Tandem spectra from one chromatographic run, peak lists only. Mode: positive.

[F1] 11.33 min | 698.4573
{"msms": {"695.4571": 302, "639.4639": 168, "622.4169": 168, "597.5506": 191, "589.3519": 199, "566.8868": 654, "471.3124": 207, "430.9104": 815, "411.3603": 180, "362.9315": 283, "357.2055": 222, "307.0631": 233, "306.1222": 214, "258.1626": 168, "249.1418": 184, "249.1135": 172, "227.9534": 245, "226.9527": 999, "226.8896": 168, "208.8932": 172, "203.0662": 176, "158.9630": 352}}

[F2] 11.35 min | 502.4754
{"msms": {"500.7649": 232, "500.5177": 831, "500.4291": 203, "499.3527": 341, "499.1006": 213, "430.9029": 237, "406.2863": 203, "405.7169": 222, "395.2223": 222, "390.4610": 203, "353.1139": 203, "333.2032": 208, "320.8592": 578, "264.1323": 267, "252.8779": 232, "228.9601": 346, "227.9593": 361, "226.9489": 999, "201.0126": 222, "184.8884": 395, "161.1288": 198, "158.9634": 603}}

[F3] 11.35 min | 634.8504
{"msms": {"631.4279": 216, "610.2874": 164, "566.8896": 219, "536.5608": 198, "524.3381": 161, "522.3110": 168, "521.3096": 339, "499.9057": 164, "493.8235": 161, "449.2603": 164, "431.9488": 168, "431.9185": 161, "430.9131": 719, "421.2610": 185, "409.1882": 246, "390.1992": 171, "362.9287": 958, "311.2951": 188, "289.2128": 164, "226.9524": 999, "159.9612": 168, "158.9663": 404}}

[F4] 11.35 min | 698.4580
{"msms": {"696.5291": 144, "667.5173": 144, "654.8309": 132, "633.4165": 152, "610.7792": 141, "589.3851": 228, "586.3801": 129, "566.8881": 381, "558.8497": 141, "530.8417": 164, "498.9142": 138, "439.8688": 135, "430.9133": 528, "362.9285": 375, "329.1647": 129, "324.8889": 149, "320.1459": 146, "294.9354": 129, "280.6896": 132, "226.9511": 999, "201.0747": 135, "158.9640": 331}}

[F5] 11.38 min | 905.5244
{"msms": {"903.5851": 671, "902.5976": 999, "845.5464": 184, "843.5833": 155, "842.5686": 163, "634.8902": 163, "634.4228": 134, "625.3246": 134, "607.2770": 142, "606.2816": 136, "520.2465": 391, "407.2062": 153, "406.1991": 155, "378.1949": 203, "362.9232": 188, "350.1318": 132, "349.1330": 282, "342.1674": 132, "314.1706": 142, "303.1314": 171, "294.9481": 165, "226.9523": 514}}

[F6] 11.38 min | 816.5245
{"msms": {"814.5638": 611, "813.5529": 463, "760.5101": 429, "759.4994": 999, "756.5355": 302, "753.5419": 288, "704.4287": 347, "649.3887": 357, "648.3711": 306, "644.4085": 247, "430.9117": 220, "361.1712": 343, "323.1129": 724, "316.1917": 223, "305.1018": 505, "287.0928": 271, "278.1106": 216, "266.1063": 254, "261.1089": 247, "259.1010": 343, "241.0818": 247, "226.9546": 285}}

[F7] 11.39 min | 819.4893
{"msms": {"817.5623": 725, "816.5582": 999, "815.5569": 166, "760.5074": 342, "759.4975": 579, "756.5448": 199, "704.4406": 162, "647.3708": 194, "333.1614": 170, "324.1173": 344, "323.1135": 436, "305.1029": 283, "293.1778": 168, "287.0938": 174, "283.1164": 543, "281.1007": 162, "277.1075": 250, "265.1043": 184, "260.0980": 182, "259.1021": 285, "226.9534": 244, "207.1426": 174}}

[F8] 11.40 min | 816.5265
{"msms": {"814.5583": 954, "813.5523": 796, "761.4933": 425, "760.5087": 814, "759.4947": 800, "758.5260": 366, "757.5457": 366, "756.5401": 384, "647.3694": 380, "644.4189": 999, "445.2514": 484, "379.1765": 357, "362.1620": 615, "323.1104": 895, "306.1125": 425, "305.0986": 714, "293.1732": 583, "277.1088": 380, "261.1072": 416, "259.0977": 755, "241.0811": 389, "226.9501": 375}}

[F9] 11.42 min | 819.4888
{"msms": {"817.5630": 610, "816.5569": 999, "760.5106": 198, "759.5078": 461, "756.5389": 115, "647.3775": 216, "644.4152": 130, "362.9277": 116, "362.1538": 120, "351.1772": 140, "324.1146": 174, "323.1128": 389, "305.1038": 185, "295.1182": 195, "293.1709": 182, "288.1664": 106, "283.1173": 178, "277.1043": 136, "261.1046": 109, "259.0963": 149, "226.9492": 155, "214.0927": 106}}

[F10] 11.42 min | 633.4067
{"msms": {"631.4423": 222, "630.5822": 121, "629.3434": 112, "578.3525": 103, "523.3184": 290, "522.3132": 187, "521.3052": 343, "498.8948": 269, "448.0291": 106, "430.9158": 660, "362.9301": 361, "353.1436": 141, "304.2102": 112, "294.9413": 119, "254.2984": 101, "248.1346": 121, "226.9514": 999, "216.1671": 108, "211.1402": 112, "207.0908": 99, "158.9661": 561, "148.0873": 117}}

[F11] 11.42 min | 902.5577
{"msms": {"900.5720": 156, "899.5929": 254, "846.5455": 178, "842.5780": 271, "840.5447": 137, "770.8600": 221, "702.8602": 145, "651.5192": 124, "634.8860": 167, "566.8849": 156, "548.2797": 180, "521.2461": 185, "520.2402": 287, "460.2324": 156, "430.9145": 152, "362.9279": 215, "350.1206": 185, "349.1275": 145, "303.1270": 148, "294.9376": 176, "262.9044": 130, "226.9514": 999}}

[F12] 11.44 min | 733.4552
{"msms": {"731.5524": 441, "698.9843": 235, "698.4930": 371, "622.3721": 305, "621.3530": 532, "617.4021": 268, "563.3425": 235, "561.3359": 312, "544.3176": 253, "505.2823": 239, "498.8980": 426, "494.5719": 419, "480.5133": 283, "430.9161": 746, "362.9235": 782, "279.0861": 444, "277.1794": 250, "235.0981": 320, "226.9526": 999, "208.1060": 279, "205.0823": 261, "158.9655": 653}}

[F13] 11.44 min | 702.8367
{"msms": {"702.8460": 126, "700.4812": 116, "699.9570": 97, "699.4948": 306, "698.9880": 432, "670.4772": 99, "669.4710": 141, "634.8760": 106, "589.4348": 97, "589.3817": 128, "567.9672": 112, "498.9054": 194, "431.9148": 135, "430.9158": 865, "363.9216": 114, "362.9274": 310, "338.3381": 99, "294.9339": 110, "226.9516": 999, "226.7880": 103, "158.9650": 664, "149.0942": 112}}

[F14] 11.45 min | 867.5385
{"msms": {"810.5846": 143, "783.4969": 126, "690.5696": 133, "594.2787": 322, "593.2739": 999, "592.2664": 571, "567.8873": 155, "567.3708": 133, "566.8895": 172, "558.8779": 131, "534.2554": 169, "533.2538": 557, "525.8248": 133, "521.3663": 126, "498.8947": 123, "430.9167": 327, "388.8513": 135, "279.0910": 223, "269.1109": 150, "261.0748": 203, "226.9508": 687, "143.0901": 119}}

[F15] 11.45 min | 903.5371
{"msms": {"899.6018": 132, "843.5671": 139, "842.5718": 200, "785.5001": 117, "771.8969": 148, "770.8618": 213, "702.8692": 189, "634.8715": 356, "607.2928": 126, "606.2809": 148, "566.9024": 135, "520.2489": 167, "519.2301": 185, "430.9150": 141, "389.1810": 122, "362.9244": 408, "349.1288": 174, "321.1259": 232, "294.9402": 126, "226.9520": 999, "224.8857": 115, "158.9652": 143}}

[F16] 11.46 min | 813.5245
{"msms": {"809.5423": 378, "759.4988": 393, "757.5474": 889, "756.5288": 999, "754.5334": 708, "704.4249": 755, "700.4626": 621, "613.4924": 448, "566.4788": 433, "437.8800": 385, "362.1583": 566, "360.1448": 716, "344.1486": 393, "319.1816": 401, "317.1474": 378, "307.1333": 527, "287.0945": 614, "244.1753": 448, "226.9485": 936, "225.0708": 393, "216.1087": 401, "158.9724": 637}}

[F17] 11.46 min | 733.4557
{"msms": {"731.5300": 261, "730.5176": 636, "700.0027": 189, "698.4841": 162, "675.4790": 222, "674.4655": 338, "673.4669": 394, "622.3723": 248, "621.3583": 310, "561.3459": 322, "498.9015": 230, "495.5734": 189, "449.2138": 205, "431.9338": 185, "430.9113": 757, "362.9254": 162, "297.0946": 234, "279.0889": 324, "235.0978": 234, "226.9517": 999, "208.1090": 191, "158.9654": 205}}

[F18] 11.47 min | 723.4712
{"msms": {"721.4773": 999, "719.5059": 492, "694.4406": 400, "692.4333": 384, "685.4379": 830, "580.8224": 423, "495.3028": 784, "470.2799": 346, "469.2743": 945, "453.4890": 423, "447.9094": 361, "430.9074": 354, "379.2054": 415, "377.2391": 354, "352.8561": 423, "329.2516": 354, "300.8527": 377, "297.0022": 346, "268.0967": 453, "249.0732": 354, "226.9574": 661, "148.9388": 384}}

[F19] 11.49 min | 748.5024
{"msms": {"746.8420": 174, "746.5579": 233, "745.5581": 456, "712.3902": 192, "711.3834": 413, "710.3855": 388, "709.3794": 999, "689.5132": 332, "688.5114": 571, "637.3948": 230, "636.4003": 226, "577.3932": 255, "576.3810": 251, "554.4028": 233, "540.8867": 186, "494.5604": 202, "447.9070": 208, "228.0863": 354, "226.9505": 323, "211.0596": 431, "200.9533": 239, "182.0748": 174}}

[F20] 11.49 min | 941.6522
{"msms": {"938.6306": 187, "938.3981": 159, "880.6667": 276, "829.5535": 219, "828.5602": 238, "769.5120": 273, "658.4108": 260, "566.8878": 406, "501.4419": 212, "498.9072": 159, "495.5676": 174, "494.5652": 999, "483.3416": 257, "430.9193": 282, "375.1619": 187, "374.1638": 454, "310.1437": 155, "302.1744": 168, "279.0879": 168, "226.9532": 704, "214.1062": 168, "146.1186": 162}}

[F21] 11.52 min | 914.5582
{"msms": {"912.6090": 231, "911.5806": 381, "910.6719": 206, "859.5655": 253, "855.5789": 573, "854.5756": 768, "845.6095": 384, "802.4473": 210, "794.5587": 405, "494.5766": 249, "475.2400": 199, "438.5086": 267, "419.1866": 188, "418.1875": 999, "390.2012": 192, "378.1888": 238, "362.9280": 249, "354.1638": 210, "321.1404": 192, "226.9507": 541, "205.0850": 188, "185.8466": 235}}

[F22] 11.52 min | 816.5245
{"msms": {"814.5446": 999, "760.5022": 348, "759.4965": 327, "757.5444": 290, "756.5170": 267, "748.5490": 277, "748.5146": 243, "644.4053": 415, "587.3507": 243, "552.3660": 209, "379.1744": 243, "362.1560": 368, "323.1107": 756, "321.0759": 219, "320.1472": 263, "305.1028": 480, "293.1700": 409, "287.0969": 382, "259.0947": 223, "245.0810": 432, "233.1196": 230, "226.9522": 321}}

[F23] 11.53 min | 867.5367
{"msms": {"865.5553": 166, "863.5815": 239, "813.5164": 132, "634.8717": 130, "594.2820": 520, "593.2740": 999, "592.2714": 594, "566.8906": 183, "534.2515": 161, "533.3356": 125, "533.2568": 635, "520.2416": 130, "515.9631": 125, "480.3473": 122, "430.9094": 274, "390.8581": 117, "388.8578": 198, "320.8735": 190, "294.9440": 147, "243.1313": 130, "226.9515": 858, "158.9641": 205}}

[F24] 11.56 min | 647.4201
{"msms": {"645.4887": 924, "627.4984": 570, "614.8841": 548, "589.4258": 870, "535.3273": 838, "515.7655": 516, "496.5478": 612, "430.9151": 720, "364.1878": 570, "322.1686": 505, "306.9035": 483, "279.2047": 763, "269.2223": 570, "246.1201": 494, "229.0688": 494, "227.1031": 516, "226.9527": 999, "226.1313": 570, "211.0613": 580, "193.0533": 527, "188.1057": 537, "187.1189": 483}}

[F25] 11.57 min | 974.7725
{"msms": {"972.9393": 83, "972.7283": 102, "971.8160": 94, "907.3594": 95, "905.6137": 87, "838.8486": 224, "825.2538": 92, "770.9028": 139, "770.8552": 212, "733.5109": 97, "702.8634": 106, "617.5025": 111, "566.8813": 163, "496.5659": 236, "495.5644": 184, "494.5650": 999, "432.9306": 87, "430.9097": 144, "362.9261": 175, "341.1449": 94, "294.9353": 109, "226.9526": 964}}

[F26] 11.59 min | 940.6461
{"msms": {"882.6625": 259, "880.6586": 343, "828.5613": 504, "771.8601": 255, "770.8610": 460, "702.8645": 480, "649.4399": 235, "634.8790": 318, "542.9964": 240, "496.5748": 304, "494.5655": 445, "430.9225": 558, "426.1988": 245, "374.1601": 401, "362.9288": 406, "336.9228": 235, "316.9462": 230, "305.1213": 240, "303.1880": 259, "226.9542": 999, "158.9668": 352, "146.9419": 313}}

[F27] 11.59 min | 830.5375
{"msms": {"828.5584": 999, "827.6956": 117, "771.5578": 151, "770.5506": 290, "769.5302": 106, "768.5387": 421, "718.4601": 112, "717.4475": 126, "716.4384": 106, "658.4319": 124, "657.4056": 113, "656.4185": 106, "566.8925": 122, "541.3698": 110, "449.2487": 106, "374.1642": 124, "362.9312": 128, "336.8908": 110, "334.1623": 283, "226.9539": 328, "164.1470": 106, "158.9664": 241}}

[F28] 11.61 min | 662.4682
{"msms": {"659.4391": 218, "658.5757": 222, "551.3730": 263, "550.3745": 999, "524.8258": 278, "498.9038": 199, "449.2881": 237, "438.2519": 229, "430.9137": 402, "421.3077": 267, "420.3126": 687, "394.2424": 207, "362.9262": 361, "337.1635": 406, "336.1773": 293, "326.1320": 199, "308.1838": 248, "307.2560": 199, "226.9537": 447, "225.0354": 192, "184.8878": 244, "138.1765": 192}}

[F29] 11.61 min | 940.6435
{"msms": {"881.6647": 234, "880.6595": 208, "828.5526": 291, "802.8085": 160, "770.8540": 174, "702.8629": 348, "686.4766": 160, "634.8838": 163, "610.4509": 168, "496.1048": 148, "495.5748": 197, "494.5740": 374, "441.3653": 154, "392.1783": 223, "375.1714": 257, "374.1631": 268, "362.9226": 205, "360.1845": 146, "294.9356": 208, "277.1789": 243, "226.9513": 999, "145.0732": 160}}

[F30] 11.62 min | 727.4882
{"msms": {"723.4944": 86, "688.4379": 105, "687.4406": 202, "686.4419": 491, "685.4380": 999, "662.5027": 125, "649.4750": 79, "619.4023": 125, "616.3928": 122, "559.4155": 74, "524.8273": 106, "515.3918": 81, "479.3239": 85, "477.3203": 79, "459.1782": 74, "391.2842": 72, "366.9050": 68, "362.9203": 80, "294.1307": 147, "280.0883": 69, "251.0941": 125, "226.9536": 89}}

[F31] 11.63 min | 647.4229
{"msms": {"591.3940": 124, "587.4289": 91, "537.3256": 210, "536.3262": 450, "535.3248": 999, "479.2600": 117, "476.2984": 110, "475.3020": 223, "461.2434": 170, "447.9054": 106, "424.2013": 144, "423.1983": 499, "405.1872": 160, "378.2274": 116, "349.1231": 166, "229.0712": 109, "226.9546": 194, "211.0615": 364, "193.0525": 136, "175.0395": 143, "165.0561": 119, "149.0603": 249}}

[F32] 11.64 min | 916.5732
{"msms": {"914.5939": 999, "913.6353": 357, "912.6102": 320, "856.5891": 406, "854.5624": 489, "846.6109": 357, "796.5531": 277, "647.4489": 360, "430.9211": 255, "417.2871": 218, "400.2028": 286, "378.1945": 348, "372.1781": 240, "370.2171": 234, "360.1818": 304, "332.1848": 274, "331.1719": 212, "322.1386": 280, "315.1763": 298, "303.1232": 234, "268.1663": 240, "226.9502": 369}}

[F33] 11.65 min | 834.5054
{"msms": {"832.5820": 255, "831.5813": 643, "830.5728": 591, "774.5276": 181, "772.5637": 220, "771.5499": 168, "770.5461": 181, "713.5038": 215, "702.8654": 430, "634.8674": 172, "606.3311": 166, "566.8885": 350, "498.9008": 361, "362.9265": 181, "295.1210": 423, "288.1632": 164, "278.1143": 186, "277.1114": 401, "260.1656": 255, "259.1009": 181, "249.1115": 473, "226.9532": 999}}

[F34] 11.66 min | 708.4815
{"msms": {"705.4677": 55, "688.4842": 62, "665.4597": 108, "664.4558": 311, "663.9584": 59, "663.4510": 903, "648.5356": 56, "608.3882": 98, "607.3879": 194, "552.3316": 136, "551.3267": 604, "497.2697": 86, "496.2657": 559, "495.2635": 999, "473.5797": 61, "440.2039": 111, "439.2014": 291, "399.3279": 66, "383.1359": 99, "363.9207": 54, "326.3326": 61, "158.9653": 105}}

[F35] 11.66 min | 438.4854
{"msms": {"415.4153": 758, "406.7115": 869, "302.9688": 999, "301.2081": 684, "282.3224": 740, "267.1717": 721, "232.8979": 814, "214.2489": 684, "187.8953": 795, "186.8981": 795, "154.1275": 721, "145.1017": 684}}

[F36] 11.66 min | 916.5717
{"msms": {"914.5943": 999, "913.6923": 210, "913.6299": 203, "912.6500": 150, "858.5748": 141, "856.5932": 360, "854.5724": 241, "845.6014": 219, "664.4563": 148, "648.4501": 157, "647.4504": 184, "378.1850": 238, "360.1863": 310, "359.1608": 179, "329.1971": 150, "321.1307": 196, "314.1797": 193, "257.1032": 153, "232.0270": 138, "226.9554": 243, "193.1256": 203, "168.8745": 138}}

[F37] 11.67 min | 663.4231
{"msms": {"661.4938": 211, "661.4344": 273, "608.3956": 484, "607.3898": 550, "551.3262": 315, "496.2719": 940, "495.2618": 999, "466.3084": 162, "440.2126": 598, "439.2036": 463, "430.9190": 519, "384.1392": 162, "383.1389": 325, "322.2289": 166, "308.1779": 169, "295.1252": 180, "294.9420": 266, "266.1058": 162, "226.9517": 733, "184.8901": 162, "158.9637": 284, "121.0662": 166}}

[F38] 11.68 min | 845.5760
{"msms": {"843.5967": 130, "843.5231": 74, "786.5916": 155, "785.5914": 138, "783.5841": 75, "733.4881": 132, "674.4632": 75, "673.4626": 102, "417.2925": 70, "298.1020": 76, "297.0967": 513, "280.0924": 195, "279.0859": 999, "271.0999": 68, "252.0975": 64, "251.0927": 235, "235.1015": 76, "233.0810": 168, "226.9523": 78, "215.0743": 109, "205.0850": 71, "182.1898": 67}}

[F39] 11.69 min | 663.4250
{"msms": {"661.4570": 244, "609.3996": 136, "608.3978": 136, "607.3901": 233, "551.3317": 259, "550.3923": 106, "497.2685": 108, "496.2686": 350, "495.2659": 999, "447.3221": 123, "440.2060": 339, "439.2031": 776, "430.9125": 378, "420.2997": 108, "383.1469": 242, "362.9289": 295, "327.0801": 117, "294.7461": 106, "283.2622": 142, "266.9670": 106, "226.9530": 471, "158.9653": 244}}

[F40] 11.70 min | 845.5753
{"msms": {"843.6079": 250, "842.6547": 138, "786.5928": 147, "785.5973": 216, "784.5826": 72, "783.5882": 140, "734.4915": 67, "733.4902": 75, "673.4646": 193, "647.4344": 70, "417.2981": 90, "298.0992": 130, "297.0972": 394, "280.0884": 225, "279.0874": 999, "261.0766": 83, "251.0945": 194, "233.0825": 77, "226.9524": 72, "207.1000": 100, "205.0898": 108, "182.1924": 88}}

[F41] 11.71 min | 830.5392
{"msms": {"828.5549": 999, "772.5743": 90, "771.5596": 84, "770.5540": 211, "768.5308": 165, "753.5561": 99, "711.5510": 90, "656.4163": 89, "542.7501": 93, "334.1656": 98, "332.1508": 98, "306.1683": 82, "300.1629": 109, "295.1225": 198, "288.1806": 126, "288.1584": 102, "277.1124": 103, "270.1468": 126, "227.9527": 130, "215.1343": 85, "164.1434": 100, "163.1412": 98}}

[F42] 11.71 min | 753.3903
{"msms": {"750.5034": 60, "749.5063": 57, "712.3845": 78, "711.3768": 169, "710.3792": 119, "709.3848": 302, "703.4479": 48, "691.4753": 44, "689.4489": 64, "687.5562": 45, "687.4989": 50, "687.4410": 140, "686.4370": 553, "685.4371": 999, "638.3860": 44, "566.0391": 43, "494.9128": 41, "447.9204": 42, "321.1514": 39, "295.2591": 39, "226.9534": 58, "158.9626": 39}}

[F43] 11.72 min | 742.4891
{"msms": {"687.4728": 263, "686.4370": 359, "674.6229": 292, "664.4733": 422, "632.4185": 999, "631.7585": 251, "631.4155": 673, "630.3898": 460, "627.4722": 246, "575.3518": 322, "572.3822": 330, "570.3896": 280, "551.3198": 246, "521.3008": 330, "518.2697": 326, "309.1531": 276, "263.1632": 255, "251.0927": 806, "226.9529": 326, "224.0988": 255, "207.1349": 384, "158.9644": 301}}

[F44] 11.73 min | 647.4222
{"msms": {"625.6202": 115, "592.3995": 173, "591.3973": 182, "589.4435": 151, "539.3519": 140, "538.3404": 228, "537.3378": 217, "536.3254": 470, "535.3253": 999, "479.2588": 129, "477.3199": 237, "425.2147": 140, "423.2039": 406, "420.2490": 117, "378.2295": 122, "226.9563": 226, "214.0762": 140, "213.0757": 412, "195.0639": 120, "186.1237": 126, "177.0510": 113, "121.0686": 117}}

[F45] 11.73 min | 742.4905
{"msms": {"716.6650": 124, "687.4738": 223, "686.4379": 140, "685.4280": 190, "635.3848": 160, "632.4099": 185, "631.4142": 118, "631.3949": 150, "630.3981": 375, "575.3547": 299, "523.2548": 225, "520.2913": 140, "518.2694": 209, "463.2233": 114, "362.9265": 154, "317.1835": 166, "269.1014": 379, "251.0921": 999, "233.0844": 287, "226.9551": 259, "205.0903": 245, "158.9641": 317}}

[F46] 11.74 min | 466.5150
{"msms": {"464.3956": 632, "463.3283": 573, "463.2520": 735, "463.1013": 573, "397.3066": 514, "329.1723": 529, "294.9479": 647, "270.2748": 823, "262.8661": 602, "257.2686": 661, "242.2496": 999, "228.9604": 632, "227.1510": 823, "226.9520": 426, "189.0623": 720, "174.9154": 676}}

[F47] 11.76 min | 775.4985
{"msms": {"773.6027": 423, "773.3493": 430, "773.0818": 456, "772.5736": 556, "771.5790": 384, "664.4092": 655, "663.4166": 695, "551.3338": 509, "477.2084": 450, "470.3162": 324, "430.9100": 298, "424.2612": 324, "420.3430": 324, "362.9257": 311, "336.9416": 304, "317.1160": 311, "242.9270": 377, "235.0995": 371, "226.9522": 999, "200.9537": 397, "158.9636": 311, "118.1238": 337}}

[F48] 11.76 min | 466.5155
{"msms": {"464.2328": 522, "463.4055": 532, "463.2942": 413, "375.3129": 391, "362.9242": 456, "314.3540": 402, "312.9159": 391, "298.3141": 836, "284.8164": 522, "270.2868": 391, "264.8739": 511, "256.2609": 565, "243.2529": 543, "242.2482": 380, "228.2299": 511, "226.9510": 999, "215.2205": 467, "214.2113": 413, "190.0543": 522, "175.9541": 467, "156.9824": 511, "144.1371": 522}}

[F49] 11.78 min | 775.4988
{"msms": {"773.3884": 294, "772.5769": 269, "771.5690": 365, "756.6855": 187, "737.3472": 207, "664.4174": 456, "663.4123": 999, "662.3916": 182, "645.4002": 211, "608.8943": 236, "497.2847": 216, "432.9270": 182, "362.9167": 518, "334.2074": 195, "326.1141": 174, "321.2444": 170, "306.1859": 187, "226.9556": 767, "150.1315": 195, "118.1217": 220, "114.1198": 178, "109.0949": 182}}

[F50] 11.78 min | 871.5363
{"msms": {"869.6721": 164, "703.8562": 125, "596.2908": 109, "595.2774": 220, "594.2780": 497, "593.2751": 999, "592.2674": 574, "588.2866": 118, "566.8879": 229, "534.2641": 316, "533.2519": 447, "498.9019": 189, "430.9115": 411, "398.2796": 114, "391.2856": 134, "362.9300": 266, "297.0974": 195, "228.9606": 107, "226.9520": 913, "158.9621": 202, "139.0858": 114, "54.8911": 118}}

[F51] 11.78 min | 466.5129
{"msms": {"464.1816": 759, "463.3788": 919, "422.1488": 859, "419.3564": 999, "408.0542": 740, "278.7495": 740, "270.2751": 859, "243.2575": 759, "242.2824": 859, "242.2513": 679, "237.9985": 919, "226.9520": 699, "202.9364": 720, "135.1010": 899}}

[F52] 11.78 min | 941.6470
{"msms": {"939.7117": 239, "939.6038": 277, "880.6588": 375, "871.7164": 239, "831.5897": 272, "828.5573": 300, "770.8462": 295, "769.5297": 328, "717.5025": 267, "702.8606": 300, "634.8727": 417, "566.8890": 408, "430.9136": 342, "392.1744": 230, "329.1618": 267, "328.1531": 244, "302.1837": 314, "289.2066": 347, "277.1798": 511, "277.1415": 314, "235.1271": 230, "226.9539": 999}}

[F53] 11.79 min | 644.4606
{"msms": {"641.9245": 187, "640.9331": 239, "588.4346": 180, "536.3303": 400, "535.3277": 999, "533.7971": 160, "510.8506": 164, "467.5151": 197, "424.2094": 213, "423.2009": 707, "420.2469": 190, "405.1941": 213, "391.2833": 599, "341.1562": 170, "327.8956": 157, "293.0610": 193, "279.1549": 154, "226.9538": 167, "211.0604": 197, "193.0510": 151, "164.0807": 167, "158.9662": 174}}

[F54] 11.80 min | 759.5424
{"msms": {"757.5881": 207, "757.0526": 199, "727.9859": 195, "727.5050": 274, "685.4284": 216, "649.3771": 207, "648.4495": 555, "647.4479": 999, "624.9247": 261, "624.8501": 236, "621.3507": 195, "536.3258": 531, "535.3268": 833, "430.9190": 274, "422.8828": 265, "354.8337": 182, "327.1107": 211, "311.0813": 207, "252.8731": 186, "226.9530": 356, "216.9247": 191, "140.9558": 240}}

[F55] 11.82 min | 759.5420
{"msms": {"757.6987": 95, "757.6358": 114, "757.5483": 138, "680.2806": 120, "663.4506": 142, "649.4551": 109, "648.4529": 640, "647.4494": 999, "629.0410": 93, "622.6181": 95, "557.9012": 97, "536.3430": 198, "535.3230": 650, "424.2091": 105, "423.2000": 103, "401.9464": 101, "384.2028": 95, "351.0124": 122, "348.1954": 89, "226.9531": 203, "216.9223": 160, "100.1140": 93}}

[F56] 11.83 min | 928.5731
{"msms": {"926.6163": 244, "925.7147": 566, "925.6142": 362, "871.6097": 358, "870.6382": 271, "869.6061": 606, "868.5966": 488, "808.5647": 220, "566.9139": 228, "565.2758": 315, "527.3243": 216, "453.2654": 256, "390.1922": 999, "372.1800": 319, "362.9265": 362, "356.1883": 275, "354.1759": 216, "345.1974": 334, "344.1859": 256, "317.1767": 267, "278.7232": 248, "226.9518": 350}}

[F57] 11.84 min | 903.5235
{"msms": {"834.5681": 175, "771.8602": 117, "770.8590": 215, "702.8661": 207, "686.4877": 119, "662.2840": 132, "661.3033": 334, "634.8748": 226, "576.2737": 141, "575.2720": 183, "566.8840": 177, "515.2506": 153, "498.8977": 151, "460.9288": 104, "430.9132": 196, "362.9255": 151, "294.9356": 160, "242.9336": 113, "241.1470": 121, "227.9508": 239, "226.9521": 999, "158.9622": 168}}

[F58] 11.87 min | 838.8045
{"msms": {"836.5729": 137, "835.5768": 103, "771.8605": 88, "770.8645": 141, "704.8597": 77, "702.8629": 488, "634.8771": 212, "568.9023": 80, "567.8902": 78, "566.8857": 422, "498.9035": 149, "432.9082": 84, "430.9117": 237, "362.9292": 196, "294.9388": 145, "279.1373": 84, "279.0843": 218, "226.9529": 999, "158.9633": 177, "146.1197": 75, "130.0363": 96, "118.1199": 74}}

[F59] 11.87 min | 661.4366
{"msms": {"658.9589": 340, "658.4985": 404, "657.9655": 369, "607.3845": 539, "601.4278": 439, "551.3234": 503, "550.3427": 347, "549.3483": 936, "546.3782": 340, "540.6221": 340, "520.3751": 347, "495.2689": 999, "477.3105": 333, "438.2123": 333, "437.2099": 737, "377.1917": 723, "311.1921": 432, "254.3171": 376, "252.8749": 638, "226.9584": 553, "225.0758": 616, "158.9631": 489}}

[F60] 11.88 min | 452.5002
{"msms": {"450.4241": 423, "449.4813": 999, "415.2646": 948, "413.2594": 711, "409.2072": 728, "386.1821": 694, "375.2229": 644, "295.1179": 660, "274.9897": 745, "249.9308": 796, "228.2641": 881, "216.9312": 965, "187.0366": 745}}

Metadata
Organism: Cyanobacteria
Mass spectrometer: maXis
Preparation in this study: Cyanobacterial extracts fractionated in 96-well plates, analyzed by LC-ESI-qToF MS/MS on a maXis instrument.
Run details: method: LC-ESI-qToF MS/MS, maXis
Data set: Cyanobacteria
Accession: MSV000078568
